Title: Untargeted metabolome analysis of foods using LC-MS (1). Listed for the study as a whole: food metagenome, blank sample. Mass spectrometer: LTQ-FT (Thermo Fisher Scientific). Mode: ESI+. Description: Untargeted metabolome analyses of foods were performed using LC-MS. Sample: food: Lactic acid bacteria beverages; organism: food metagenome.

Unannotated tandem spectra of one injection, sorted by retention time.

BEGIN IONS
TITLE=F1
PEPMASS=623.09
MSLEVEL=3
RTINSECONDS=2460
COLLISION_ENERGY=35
613.9492 50
605.0063 78
596.3385 8
580.8632 9
542.5388 14
541.9235 13
534.8998 5
533.0862 80
524.2700 26
515.0745 100
500.8702 17
500.1283 52
492.4655 9
429.5557 4
419.8104 4
245.0869 12
216.9985 9
END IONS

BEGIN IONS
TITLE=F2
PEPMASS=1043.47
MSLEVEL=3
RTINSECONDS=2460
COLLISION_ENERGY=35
1025.7859 29
1008.3986 9
879.5073 8
832.4570 100
825.7351 10
814.5704 7
809.5886 8
796.5360 13
765.6165 17
667.3278 27
622.2361 8
598.4877 5
580.3652 9
565.3704 6
534.3623 9
457.3514 8
440.3669 7
412.3496 12
END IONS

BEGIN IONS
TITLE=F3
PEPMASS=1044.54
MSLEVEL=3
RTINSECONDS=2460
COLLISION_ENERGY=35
1027.4731 22
1026.4205 8
1010.6218 6
897.6200 11
878.8424 9
833.4004 100
832.3582 12
815.8783 8
810.5729 16
774.7388 9
696.3745 6
622.5059 9
553.4711 16
552.3540 7
550.2639 9
422.8602 8
393.2450 10
332.1431 6
END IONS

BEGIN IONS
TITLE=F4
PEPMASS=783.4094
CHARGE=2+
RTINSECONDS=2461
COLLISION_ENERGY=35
1323.7124 28
1322.6960 65
1304.7185 7
1303.7477 7
1060.6318 24
1059.5592 38
652.5494 100
644.0138 5
530.6351 9
244.0276 8
END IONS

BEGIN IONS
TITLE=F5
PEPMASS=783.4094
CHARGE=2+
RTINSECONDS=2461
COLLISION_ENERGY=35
1324.8019 9
1323.6942 46
1322.6896 69
1304.7667 6
1303.7770 9
1061.5273 8
1060.6350 29
1059.5643 42
734.3066 4
710.7126 7
653.0509 59
652.4465 100
643.8670 8
530.3548 7
507.3138 6
479.2911 5
244.1054 9
END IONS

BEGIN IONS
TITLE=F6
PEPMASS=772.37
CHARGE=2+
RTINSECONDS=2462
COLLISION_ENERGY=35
1129.5391 21
1111.4131 10
887.5960 8
754.3765 69
691.4666 19
689.9517 17
687.4230 84
682.4242 50
678.4028 93
673.4618 11
664.4196 73
649.4661 100
610.3783 8
608.9639 11
606.4069 12
597.4688 16
579.3785 25
564.3716 18
END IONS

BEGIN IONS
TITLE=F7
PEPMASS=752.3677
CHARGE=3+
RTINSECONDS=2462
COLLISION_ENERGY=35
1996.2177 26
1961.4777 8
1960.5022 7
1934.2455 5
1927.4366 12
1916.8870 4
1006.8143 13
958.6644 100
958.0427 67
884.8352 13
622.0927 7
341.2016 16
END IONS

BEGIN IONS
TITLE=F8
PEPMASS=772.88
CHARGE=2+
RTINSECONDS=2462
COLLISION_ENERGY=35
1130.5175 7
1129.5210 11
754.5303 63
740.4955 9
691.5413 27
688.0462 19
687.4089 49
682.6027 60
678.5875 100
673.5519 13
669.4745 8
664.5381 71
649.5833 92
606.6271 8
597.6207 16
579.4976 16
565.0411 10
564.3208 11
END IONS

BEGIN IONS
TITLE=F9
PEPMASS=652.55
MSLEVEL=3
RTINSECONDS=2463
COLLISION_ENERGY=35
570.5231 6
531.1901 5
530.4355 100
522.0020 6
245.1635 7
244.1558 20
END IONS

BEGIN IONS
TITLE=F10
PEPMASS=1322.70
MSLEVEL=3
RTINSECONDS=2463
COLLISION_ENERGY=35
1305.6473 46
1304.7428 29
1294.7136 100
1277.8768 25
1258.9541 8
1223.6237 9
1169.7758 9
1159.7346 21
1078.7323 43
1060.4911 14
1050.4989 7
1034.8595 7
915.4764 18
889.9812 8
871.4553 9
816.5156 7
718.4456 8
714.4276 9
END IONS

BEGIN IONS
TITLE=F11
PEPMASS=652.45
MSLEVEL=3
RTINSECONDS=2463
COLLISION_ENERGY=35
643.8956 13
634.8769 10
610.6568 4
581.1871 5
579.5362 13
571.0848 4
570.4833 8
558.3930 9
531.2885 9
530.5359 100
522.0262 18
512.3344 6
399.3539 5
357.2107 5
244.2404 29
217.1209 13
END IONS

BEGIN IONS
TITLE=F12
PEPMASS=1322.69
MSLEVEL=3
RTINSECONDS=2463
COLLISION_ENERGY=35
1305.7531 100
1304.6354 66
1294.6406 79
1278.7136 9
1276.9998 15
1223.8870 21
1180.7852 8
1159.8531 11
1142.7552 9
1078.5653 36
1060.6721 23
915.7098 16
860.4968 8
816.6359 7
798.6852 7
746.5900 8
616.5555 7
502.2592 14
END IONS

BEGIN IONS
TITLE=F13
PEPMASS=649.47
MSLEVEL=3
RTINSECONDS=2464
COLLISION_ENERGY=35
575.8566 21
567.4553 7
564.4355 100
END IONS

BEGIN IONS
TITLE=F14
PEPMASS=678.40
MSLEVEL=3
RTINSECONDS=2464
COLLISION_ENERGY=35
597.4140 18
588.5234 5
580.0820 6
579.3582 61
570.4709 7
564.4067 100
556.3045 8
505.9995 9
476.8779 6
442.5258 14
441.4381 6
244.9707 8
217.2298 5
END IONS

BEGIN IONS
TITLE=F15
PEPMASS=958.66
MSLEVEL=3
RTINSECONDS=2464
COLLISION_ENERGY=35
949.2897 78
945.1307 25
944.3647 80
941.0605 29
940.2619 54
936.0703 27
935.2335 36
927.2259 37
902.2537 21
892.2855 23
884.6801 31
853.7135 86
852.9788 100
845.3359 30
832.0936 22
797.7399 32
789.5569 26
788.8805 24
END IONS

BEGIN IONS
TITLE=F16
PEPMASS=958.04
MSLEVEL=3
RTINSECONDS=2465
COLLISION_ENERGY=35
949.2221 24
944.6716 24
944.0513 57
943.3435 12
940.6182 40
936.2197 36
935.3554 50
926.8680 23
909.5652 12
902.6533 20
901.5754 16
892.6472 16
886.9188 14
884.5525 13
875.5533 13
853.1871 100
797.5398 11
789.0718 22
END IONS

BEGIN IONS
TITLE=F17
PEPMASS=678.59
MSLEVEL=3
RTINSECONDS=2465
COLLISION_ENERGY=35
597.6766 31
588.5148 11
580.0582 7
579.3196 42
565.0468 12
564.4274 100
556.5768 6
553.5494 4
522.5152 4
506.1625 5
442.4297 8
245.2560 5
END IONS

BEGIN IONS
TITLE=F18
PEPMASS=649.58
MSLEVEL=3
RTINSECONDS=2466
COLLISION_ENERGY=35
576.0385 5
564.4951 100
END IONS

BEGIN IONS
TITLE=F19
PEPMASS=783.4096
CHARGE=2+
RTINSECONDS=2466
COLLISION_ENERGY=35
1323.8135 23
1322.7108 59
1304.8036 5
1303.7314 7
1060.6909 14
1059.6394 38
733.9579 5
653.9544 4
652.5760 100
530.4982 6
244.1409 9
END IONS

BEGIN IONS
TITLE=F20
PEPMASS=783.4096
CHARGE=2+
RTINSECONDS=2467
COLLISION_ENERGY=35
1323.6877 34
1322.6747 44
1304.7650 5
1061.7505 7
1060.6401 21
1059.5801 29
733.9093 4
710.7722 6
653.6284 6
652.6403 100
643.7549 6
530.6104 11
244.1461 8
END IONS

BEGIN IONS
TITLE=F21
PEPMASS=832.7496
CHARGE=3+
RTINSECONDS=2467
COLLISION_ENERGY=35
1990.8860 11
1984.9667 6
1959.3339 4
1950.0858 5
1127.5402 7
1078.9285 100
1005.2625 6
341.3170 7
END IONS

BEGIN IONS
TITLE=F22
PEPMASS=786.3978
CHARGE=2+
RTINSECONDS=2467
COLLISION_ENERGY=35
1385.6049 18
1329.6041 15
1257.6344 10
1186.4685 5
1182.7274 17
1070.5219 12
1069.5210 100
1023.4183 7
809.4151 18
763.3655 12
654.2621 7
503.2452 19
390.3183 25
373.2259 6
END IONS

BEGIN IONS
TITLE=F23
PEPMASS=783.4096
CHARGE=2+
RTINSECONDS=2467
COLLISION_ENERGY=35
1324.6998 14
1323.7037 49
1322.7343 42
1303.7606 6
1061.6346 11
1060.6655 29
1059.6172 22
653.4886 25
652.6407 100
643.6953 6
530.4433 9
507.2729 4
244.2032 7
END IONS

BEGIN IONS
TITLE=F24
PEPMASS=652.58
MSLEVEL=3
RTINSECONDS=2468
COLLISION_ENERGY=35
643.6967 12
635.0615 5
616.1417 5
609.3805 11
604.0168 17
580.8898 4
579.3102 15
539.9476 6
530.4026 100
522.8415 12
521.5969 33
357.0422 6
329.3215 4
245.1309 7
244.1862 53
END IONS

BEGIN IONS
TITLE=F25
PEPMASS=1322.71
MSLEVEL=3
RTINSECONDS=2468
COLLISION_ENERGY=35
1305.7007 100
1304.7181 85
1294.6903 86
1292.8796 8
1277.8171 9
1276.9651 13
1207.5645 11
1159.7643 29
1142.6250 12
1096.3933 10
1078.6709 36
1062.7554 10
1060.7311 10
1050.5156 17
981.5509 23
689.7142 11
684.5623 9
502.7092 9
END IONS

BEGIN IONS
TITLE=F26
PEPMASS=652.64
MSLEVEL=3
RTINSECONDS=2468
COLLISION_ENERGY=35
643.6638 16
610.6733 7
609.4377 6
579.3190 9
570.3691 9
561.6260 4
530.4818 100
448.4547 6
244.9938 8
244.2493 16
END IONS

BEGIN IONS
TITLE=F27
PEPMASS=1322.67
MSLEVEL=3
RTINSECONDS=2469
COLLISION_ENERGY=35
1305.7355 100
1304.7860 94
1294.7173 39
1276.9639 16
1223.5730 21
1206.2520 10
1195.8932 13
1190.5894 14
1170.3176 16
1159.7977 22
1078.6116 26
1062.9578 14
924.6581 10
915.6948 27
869.7676 12
746.7535 19
616.3851 13
502.2381 14
END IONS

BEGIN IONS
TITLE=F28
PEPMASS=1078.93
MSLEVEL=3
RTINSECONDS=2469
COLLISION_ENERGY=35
1069.8125 17
1064.7981 100
1061.7600 35
1061.0037 38
1056.7920 21
1055.9800 44
1047.3214 18
1022.9819 30
1022.0555 15
1014.5757 30
1013.3071 35
1005.6642 20
1004.6772 41
973.6553 87
964.3435 17
958.1078 13
914.5446 12
909.7897 31
END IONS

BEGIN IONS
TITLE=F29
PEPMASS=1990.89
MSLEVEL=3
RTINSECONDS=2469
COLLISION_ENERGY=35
1987.9412 71
1983.3481 93
1977.4119 20
1975.8660 52
1974.1348 100
1970.5647 20
1964.3259 14
1944.5520 21
1937.8640 13
1928.5447 15
1922.7737 11
1920.3162 17
1918.8892 47
1899.7527 55
1898.5103 34
1865.2136 13
1841.5769 22
1829.8191 10
END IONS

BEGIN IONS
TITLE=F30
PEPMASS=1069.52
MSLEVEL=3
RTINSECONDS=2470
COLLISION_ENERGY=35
1051.5699 6
980.6768 7
883.5092 100
809.5319 7
755.3925 71
727.3435 30
684.3823 13
658.3576 13
656.4774 5
623.2999 29
495.3460 23
493.2225 11
467.0524 9
END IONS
